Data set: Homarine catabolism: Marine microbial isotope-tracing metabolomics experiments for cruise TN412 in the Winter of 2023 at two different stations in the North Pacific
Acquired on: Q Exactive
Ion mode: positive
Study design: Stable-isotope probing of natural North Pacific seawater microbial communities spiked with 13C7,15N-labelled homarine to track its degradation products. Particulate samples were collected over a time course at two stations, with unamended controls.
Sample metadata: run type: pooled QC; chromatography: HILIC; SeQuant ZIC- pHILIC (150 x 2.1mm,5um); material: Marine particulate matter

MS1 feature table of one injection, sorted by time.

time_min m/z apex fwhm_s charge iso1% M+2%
3.81 266.007 2.5e4 23 - - -
3.83 105.045 5.2e4 11 - - -
3.83 122.097 3.0e4 6 - - -
3.83 95.019 2.8e4 28 - - -
3.83 154.086 2.6e4 8 - - -
3.83 286.212 2.5e4 9 - - -
3.83 244.191 2.3e4 11 - - -
3.84 112.421 5.2e4 9 - - -
3.84 239.149 2.8e4 5 - - -
3.84 168.123 2.3e4 8 - - -
3.86 123.056 3.2e4 53 - - -
3.86 112.062 2.9e4 30 - - -
3.86 203.139 2.6e4 12 - - -
3.86 215.077 2.5e4 6 - - -
3.87 112.087 6.8e4 41 - - -
3.89 112.421 3.9e4 4 - - -
3.89 358.234 3.4e4 11 - - -
3.89 106.053 3.1e4 25 - - -
3.89 109.076 2.8e4 50 - - -
3.90 113.110 2.1e5 15 1 15 -
3.90 99.056 1.0e5 19 - - -
3.90 136.062 8.1e4 26 - - -
3.90 213.094 3.1e4 53 - - -
3.90 108.081 2.9e4 26 - - -
3.90 257.267 2.8e4 31 - - -
3.90 128.071 2.4e4 6 - - -
3.90 102.128 2.3e4 11 - - -
3.92 62.061 8.8e4 28 - - -
3.92 138.055 2.8e4 6 - - -
3.92 157.170 2.6e4 11 - - -
3.92 73.077 2.3e4 17 - - -
3.93 429.279 2.6e4 6 - - -
3.95 365.207 3.0e4 32 - - -
3.95 243.207 2.5e4 10 - - -
3.96 88.051 2.5e4 14 - - -
3.96 149.117 2.5e4 10 - - -
3.98 116.071 1.4e5 20 - - -
3.98 112.421 5.1e4 6 - - -
3.98 145.097 4.4e4 13 - - -
3.98 215.088 3.0e4 65 - - -
